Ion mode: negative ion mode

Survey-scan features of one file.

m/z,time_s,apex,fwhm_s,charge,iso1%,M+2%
197.866,920,2.0e1,7,-,-,-
725.514,920,1.7e1,4,-,-,-
141.928,921,1.5e1,5,-,-,-
118.931,921,3.7e1,17,-,-,-
113.927,921,3.1e1,4,-,-,-
376.712,921,1.6e1,4,-,-,-
742.488,922,4.9e1,8,-,-,-
711.504,922,4.2e1,5,-,-,-
201.863,922,3.8e1,9,-,-,-
172.870,923,2.0e1,5,-,-,-
670.492,923,1.8e1,4,-,-,-
189.853,923,1.6e1,4,-,-,-
802.589,923,1.2e1,4,-,-,-
169.884,923,1.2e1,5,-,-,-
137.013,923,7.5e0,5,-,-,-
815.521,924,2.8e1,8,-,-,-
816.506,924,1.7e1,3,-,-,-
316.785,925,1.4e1,5,-,-,-
821.470,925,8.3e0,4,-,-,-
112.989,926,4.5e1,27,-,-,-
641.429,926,4.5e1,3,-,-,-
1120.884,926,4.4e1,4,-,-,-
742.501,926,5.1e1,5,-,-,-
681.435,926,2.3e1,4,-,-,-
642.420,926,1.9e1,4,-,-,-
174.870,927,3.5e1,4,-,-,-
184.868,927,3.4e1,22,-,-,-
709.478,927,3.4e1,5,-,-,-
293.185,927,3.1e1,6,-,-,-
183.865,927,2.1e1,9,-,-,-
396.271,928,2.6e1,9,-,-,-
290.795,928,1.6e1,5,-,-,-
358.725,928,1.3e1,5,-,-,-
274.798,928,4.7e1,11,-,-,-
325.191,928,2.8e1,12,-,-,-
805.635,928,2.8e1,4,-,-,-
966.806,928,2.7e1,5,-,-,-
925.233,929,3.1e1,7,1,69,-
951.770,929,2.2e1,4,-,-,-
701.557,929,1.6e1,4,-,-,-
189.856,930,1.4e1,4,-,-,-
370.791,930,1.1e1,6,-,-,-
708.474,930,5.0e1,10,-,-,-
980.793,930,2.3e1,15,-,-,-
805.617,931,3.3e1,3,-,-,-
705.458,931,2.6e1,8,-,-,-
452.330,931,1.6e1,4,-,-,-
451.357,932,5.1e1,5,-,-,-
966.819,932,2.6e1,8,-,-,-
176.865,932,1.8e1,8,-,-,-
742.483,932,5.0e1,9,-,-,-
174.868,932,4.4e1,16,-,-,-
667.520,932,1.2e1,4,-,-,-
134.899,933,2.8e1,25,-,-,-
136.895,933,1.1e1,2,-,-,-
683.507,933,3.5e1,14,-,-,-
172.868,934,1.6e1,5,-,-,-
169.883,934,1.5e1,3,-,-,-
284.783,934,1.3e1,3,-,-,-
917.690,934,1.3e1,3,-,-,-
684.519,935,1.7e1,5,-,-,-
387.720,935,1.3e1,5,-,-,-
713.184,935,3.4e1,17,-,-,-
925.251,935,3.2e1,5,-,-,-
710.498,935,1.5e1,5,-,-,-
217.861,936,1.9e1,5,-,-,-
796.512,936,1.7e1,3,-,-,-
376.721,936,1.6e1,6,-,-,-
146.934,936,1.3e1,4,-,-,-
118.932,936,3.1e1,4,-,-,-
901.707,936,1.9e1,6,-,-,-
198.864,936,1.6e1,5,-,-,-
979.798,937,2.7e1,3,-,-,-
531.132,937,1.6e1,4,-,-,-
160.921,937,1.0e1,4,-,-,-
1120.874,937,5.5e1,9,-,-,-
806.649,937,2.4e1,3,-,-,-
197.863,937,1.8e1,3,-,-,-
114.939,938,5.0e1,21,-,-,-
113.930,938,4.7e1,34,-,-,-
283.785,938,2.5e1,12,-,-,-
118.933,938,3.4e1,4,-,-,-
132.929,938,1.0e1,4,-,-,-
916.714,939,1.1e1,4,-,-,-
1133.860,939,3.3e1,4,-,-,-
1134.881,939,2.8e1,7,-,-,-
485.293,940,3.4e1,4,-,-,-
382.281,940,3.0e1,6,-,-,-
378.708,940,1.0e1,4,-,-,-
451.337,941,5.4e1,10,-,-,-
925.244,941,3.2e1,3,1,62,-
198.868,941,2.0e1,17,-,-,-
274.796,942,3.9e1,6,-,-,-
635.355,942,1.3e1,6,-,-,-
272.796,942,3.1e1,5,-,-,-
118.929,943,3.8e1,4,-,-,-
815.511,943,3.4e1,3,-,-,-
711.497,943,3.1e1,5,-,-,-
998.801,943,1.2e1,5,-,-,-
741.488,943,5.9e1,3,-,-,-
201.862,943,4.4e1,22,-,-,-
216.856,944,6.2e1,8,-,-,-
713.173,944,3.1e1,3,-,-,-
713.529,944,2.5e1,5,-,-,-
572.434,944,2.5e1,4,-,-,-
1002.266,944,1.3e1,5,-,-,-
697.506,944,4.6e1,16,1,55,-
765.594,944,1.8e1,5,-,-,-
283.789,945,2.8e1,4,-,-,-
395.266,945,4.6e1,14,-,-,-
325.188,945,2.8e1,18,-,-,-
274.796,946,3.4e1,14,-,-,-
222.846,946,1.9e1,3,-,-,-
1121.861,946,3.0e1,3,-,-,-
980.799,946,3.0e1,9,-,-,-
183.864,946,1.9e1,17,-,-,-
136.897,946,1.5e1,2,-,-,-
275.793,946,1.3e1,4,-,-,-
451.328,947,6.2e1,3,-,-,-
272.802,947,2.5e1,3,-,-,-
816.515,947,1.7e1,6,-,-,-
667.519,947,1.6e1,4,-,-,-
915.657,947,2.0e1,5,-,-,-
805.637,948,3.8e1,6,-,-,-
960.599,948,3.7e1,4,-,-,-
283.792,948,2.6e1,3,-,-,-
741.474,949,5.0e1,9,-,-,-
1134.883,949,3.7e1,5,-,-,-
427.165,949,1.7e1,7,-,-,-
642.410,949,8.1e0,4,-,-,-
709.466,949,3.0e1,4,-,-,-
466.357,949,1.9e1,3,-,-,-
682.447,949,1.1e1,5,-,-,-
684.510,950,3.1e1,3,-,-,-
383.716,950,1.5e1,4,-,-,-
101.935,950,6.1e1,38,-,-,-
357.165,950,5.3e1,5,-,-,-
403.166,950,2.8e1,4,-,-,-
553.101,950,1.2e1,4,-,-,-
979.788,951,4.5e1,16,-,-,-
356.172,951,3.5e1,4,-,-,-
255.242,951,2.5e1,5,-,-,-
374.729,951,1.9e1,5,-,-,-
573.439,951,1.9e1,4,-,-,-
169.881,951,1.4e1,3,-,-,-
1133.850,952,5.1e1,9,-,-,-
184.868,952,4.5e1,11,-,-,-
410.290,952,3.7e1,5,-,-,-
118.932,952,3.1e1,10,-,-,-
815.509,952,2.6e1,8,-,-,-
136.898,952,1.1e1,4,-,-,-
683.509,952,6.5e1,16,-,-,-
669.505,952,4.2e1,6,-,-,-
953.783,952,1.6e1,4,-,-,-
216.860,953,5.6e1,5,-,-,-
697.505,953,4.3e1,3,-,-,-
134.899,953,2.8e1,18,-,-,-
283.792,953,2.3e1,4,-,-,-
925.233,953,3.8e1,9,-,-,-
272.792,953,1.7e1,8,-,-,-
376.722,953,1.4e1,5,-,-,-
1121.891,954,4.2e1,7,-,-,-
669.514,955,4.0e1,4,-,-,-
114.937,955,3.7e1,36,-,-,-
495.366,955,1.8e1,4,-,-,-
299.793,955,1.6e1,6,-,-,-
997.803,955,1.6e1,4,-,-,-
684.518,955,3.2e1,7,-,-,-
645.508,955,9.1e0,5,-,-,-
713.187,956,3.1e1,12,-,-,-
1148.870,956,1.3e1,5,-,-,-
136.894,956,1.1e1,3,-,-,-
572.438,956,3.1e1,12,-,-,-
467.321,957,5.9e1,3,-,-,-
381.179,957,1.7e1,3,-,-,-
983.818,957,1.1e1,5,-,-,-
925.241,957,3.8e1,3,-,-,-
1135.881,957,2.6e1,7,-,-,-
198.873,957,1.9e1,5,-,-,-
1031.518,957,1.2e1,3,-,-,-
101.934,958,5.5e1,8,-,-,-
805.641,958,4.1e1,5,1,67,-
980.803,958,3.6e1,4,-,-,-
118.932,958,2.8e1,8,-,-,-
708.473,958,5.0e1,28,-,-,-
381.283,958,2.2e1,6,-,-,-
1134.862,959,4.2e1,12,-,-,-
216.857,959,3.8e1,5,-,-,-
479.376,959,3.2e1,10,-,-,-
960.606,959,5.5e1,4,-,-,-
1105.870,959,3.3e1,5,-,-,-
701.524,959,2.7e1,7,-,-,-
1135.850,959,2.4e1,5,-,-,-
993.813,959,1.1e1,4,-,-,-
805.616,960,3.9e1,5,-,-,-
806.630,960,2.9e1,3,-,-,-
763.578,960,2.0e1,4,-,-,-
705.468,960,2.0e1,7,-,-,-
216.860,960,4.4e1,6,-,-,-
184.871,960,3.4e1,6,-,-,-
114.941,960,3.3e1,5,-,-,-
637.159,960,1.5e1,9,-,-,-
185.865,960,1.4e1,6,-,-,-
901.706,961,2.6e1,9,1,67,-
714.201,961,1.7e1,4,-,-,-
325.186,961,1.7e1,4,-,-,-
160.920,961,1.2e1,5,-,-,-
959.612,962,5.1e1,4,-,-,-
145.930,962,1.5e1,5,-,-,-
708.483,962,4.3e1,8,-,-,-
742.511,962,1.6e1,5,-,-,-
109.940,962,1.2e1,5,-,-,-
523.357,963,1.3e1,4,-,-,-
274.791,963,2.0e1,6,-,-,-
293.184,964,3.7e1,20,-,-,-
709.493,964,2.4e1,4,1,66,-
174.867,964,2.2e1,3,-,-,-
169.879,964,1.1e1,5,-,-,-
966.800,964,3.7e1,6,-,-,-
555.423,964,3.0e1,7,-,-,-
965.809,965,5.2e1,20,-,-,-
572.429,965,3.6e1,4,-,-,-
952.799,965,3.3e1,9,-,-,-
806.631,965,3.0e1,5,-,-,-
698.491,965,2.4e1,4,-,-,-
871.672,965,2.2e1,7,-,-,-
699.505,965,2.2e1,6,-,-,-
263.173,965,1.8e1,4,-,-,-
657.481,965,1.0e1,5,-,-,-
1048.811,965,1.2e1,4,-,-,-
132.928,965,1.1e1,4,-,-,-
182.874,965,6.1e0,2,-,-,-
101.934,966,6.0e1,7,-,-,-
1105.854,966,3.8e1,4,-,-,-
467.321,966,2.4e1,3,-,-,-
222.843,966,1.5e1,4,-,-,-
1011.833,966,1.4e1,3,-,-,-
102.942,966,3.2e1,10,-,-,-
713.489,966,1.3e1,7,-,-,-
1133.873,967,5.8e1,5,-,-,-
466.350,967,2.6e1,4,-,-,-
1107.895,967,1.7e1,5,-,-,-
697.505,967,4.4e1,8,-,-,-
184.867,967,4.0e1,7,-,-,-
437.356,967,3.3e1,4,-,-,-
806.649,968,3.1e1,8,-,-,-
981.806,968,3.0e1,13,-,-,-
134.903,968,2.5e1,4,-,-,-
202.869,968,1.7e1,4,-,-,-
1048.792,968,1.5e1,5,-,-,-
929.739,968,1.2e1,4,-,-,-
101.937,968,5.3e1,6,-,-,-
714.189,968,1.9e1,3,-,-,-
263.167,968,1.6e1,3,-,-,-
423.260,969,4.2e1,5,-,-,-
293.180,969,2.7e1,4,-,-,-
926.237,969,2.5e1,5,-,-,-
668.524,969,1.4e1,6,-,-,-
881.729,969,1.4e1,4,1,71,-
141.930,969,1.2e1,7,-,-,-
466.344,969,3.4e1,3,-,-,-
201.861,970,4.3e1,9,-,-,-
763.580,970,2.5e1,4,-,-,-
136.898,970,1.6e1,3,-,-,-
355.167,970,1.5e1,6,-,-,-
1133.852,971,6.2e1,4,-,-,-
396.276,971,1.7e1,5,-,-,-
339.199,971,7.1e0,5,-,-,-
685.503,971,5.9e1,5,-,-,-
999.796,971,1.9e1,13,-,-,-
274.793,971,1.2e1,4,-,-,-
765.631,972,1.7e1,7,-,-,-
761.563,972,1.2e1,5,-,-,-
966.809,972,5.3e1,10,1,49,-
1117.836,972,1.6e1,5,-,-,-
1101.832,972,1.4e1,5,-,-,-
485.297,973,5.0e1,8,-,-,-
283.785,973,1.9e1,6,-,-,-
756.456,973,8.1e0,3,-,-,-
198.869,973,2.3e1,11,-,-,-
325.188,973,2.1e1,5,-,-,-
806.631,974,3.0e1,7,-,-,-
641.429,974,2.8e1,3,-,-,-
1092.856,974,2.0e1,4,-,-,-
132.926,974,1.6e1,5,-,-,-
1048.817,974,1.5e1,4,-,-,-
711.522,974,3.7e1,4,-,-,-
925.238,974,3.6e1,11,1,61,-
423.324,974,1.5e1,4,-,-,-
1135.859,975,3.8e1,4,-,-,-
134.898,975,3.3e1,5,-,-,-
698.517,975,2.6e1,4,-,-,-
263.168,975,1.7e1,7,-,-,-
145.927,975,1.2e1,4,-,-,-
818.546,975,9.3e0,4,-,-,-
909.731,976,1.2e1,5,-,-,-
293.183,976,3.8e1,7,-,-,-
409.291,976,3.6e1,3,-,-,-
190.863,976,1.0e1,2,-,-,-
645.541,976,9.1e0,4,-,-,-
125.934,977,4.2e1,5,-,-,-
763.598,977,3.5e1,8,-,-,-
831.625,977,2.1e1,4,-,-,-
113.930,977,5.7e1,72,-,-,-
467.343,977,3.3e1,6,-,-,-
805.625,978,5.7e1,21,-,-,-
952.775,978,4.1e1,6,-,-,-
953.793,978,2.3e1,4,-,-,-
846.619,978,2.1e1,3,-,-,-
1092.817,978,1.5e1,3,-,-,-
1106.872,978,5.5e1,6,-,-,-
708.472,978,4.3e1,4,-,-,-
951.787,978,4.2e1,8,-,-,-
967.809,978,2.9e1,4,-,-,-
997.824,978,2.5e1,3,1,86,-
759.642,978,1.9e1,9,-,-,-
202.865,978,1.8e1,5,-,-,-
1141.856,978,1.6e1,3,-,-,-
136.900,978,1.3e1,6,-,-,-
145.933,978,1.3e1,4,-,-,-
714.560,979,2.8e1,4,-,-,-
923.722,979,1.9e1,3,-,-,-
1143.831,979,1.6e1,4,1,75,-
806.646,979,3.3e1,8,-,-,-
134.901,979,3.1e1,7,-,-,-
915.691,979,3.1e1,5,-,-,-
466.354,979,3.1e1,5,-,-,-
715.535,979,2.7e1,5,-,-,-
198.865,979,2.0e1,5,-,-,-
1065.765,979,1.2e1,3,-,-,-
184.868,980,4.9e1,11,-,-,-
453.341,980,4.4e1,6,-,-,-
201.861,980,3.7e1,6,-,-,-
1131.869,980,2.4e1,5,-,-,-
657.518,980,2.5e1,5,-,-,-
445.091,981,5.1e1,3,-,-,-
446.083,981,2.2e1,3,-,-,-
1091.836,981,2.9e1,7,-,-,-
216.858,981,2.7e1,4,-,-,-
759.610,981,1.9e1,6,-,-,-
1149.875,981,1.9e1,6,-,-,-
527.446,981,1.8e1,3,-,-,-
182.997,981,1.3e1,7,-,-,-
1047.784,982,2.3e1,3,-,-,-
782.450,982,3.1e1,4,-,-,-
847.625,982,2.5e1,5,-,-,-
1123.896,982,1.1e1,4,-,-,-
628.443,983,4.1e1,3,-,-,-
713.184,983,3.4e1,5,1,45,-
452.340,983,3.4e1,3,-,-,-
667.508,983,1.6e1,7,-,-,-
1034.772,983,2.3e1,8,-,-,-
1150.863,983,1.2e1,6,-,-,-
706.488,984,4.0e1,5,-,-,-
101.935,984,6.5e1,18,-,-,-
783.427,984,4.8e1,5,-,-,-
466.349,984,4.1e1,10,-,-,-
686.507,985,5.8e1,4,-,-,-
985.816,985,1.7e1,5,-,-,-
1226.949,985,1.1e1,4,-,-,-
967.792,985,3.3e1,7,-,-,-
118.935,985,1.7e1,13,-,-,-
685.198,985,1.6e1,5,-,-,-
953.551,985,1.1e1,4,-,-,-
713.196,986,2.9e1,4,-,-,-
655.528,986,6.0e1,4,-,-,-
711.529,986,2.8e1,4,-,-,-
1033.778,986,2.0e1,5,-,-,-
198.869,986,1.8e1,11,-,-,-
518.984,986,1.1e1,6,-,-,-
1135.871,987,5.6e1,5,1,53,-
705.500,987,5.4e1,7,1,51,-
201.865,987,4.2e1,4,-,-,-
452.335,987,3.2e1,5,-,-,-
805.639,987,5.2e1,7,1,66,-
915.695,987,3.2e1,5,-,-,-
453.341,987,2.3e1,5,-,-,-
832.624,987,1.8e1,7,-,-,-
381.287,987,1.7e1,4,-,-,-
202.868,987,1.3e1,5,-,-,-
141.931,987,1.3e1,7,-,-,-
846.624,988,3.8e1,6,-,-,-
216.861,988,1.8e1,3,-,-,-
851.418,988,1.6e1,6,-,-,-
222.846,988,1.3e1,7,-,-,-
670.526,988,2.8e1,4,-,-,-
926.243,988,2.4e1,10,-,-,-
485.288,989,3.6e1,5,-,-,-
682.447,989,1.7e1,4,-,-,-
981.796,989,3.6e1,6,-,-,-
700.525,989,1.9e1,6,-,-,-
1135.850,990,6.1e1,5,-,-,-
967.800,990,3.1e1,6,-,-,-
1354.005,990,9.1e0,2,-,-,-
1147.856,991,3.5e1,3,-,-,-
925.227,991,3.1e1,8,-,-,-
763.580,991,2.6e1,4,-,-,-
783.434,991,2.4e1,3,-,-,-
759.636,991,1.7e1,4,-,-,-
789.210,991,1.4e1,4,-,-,-
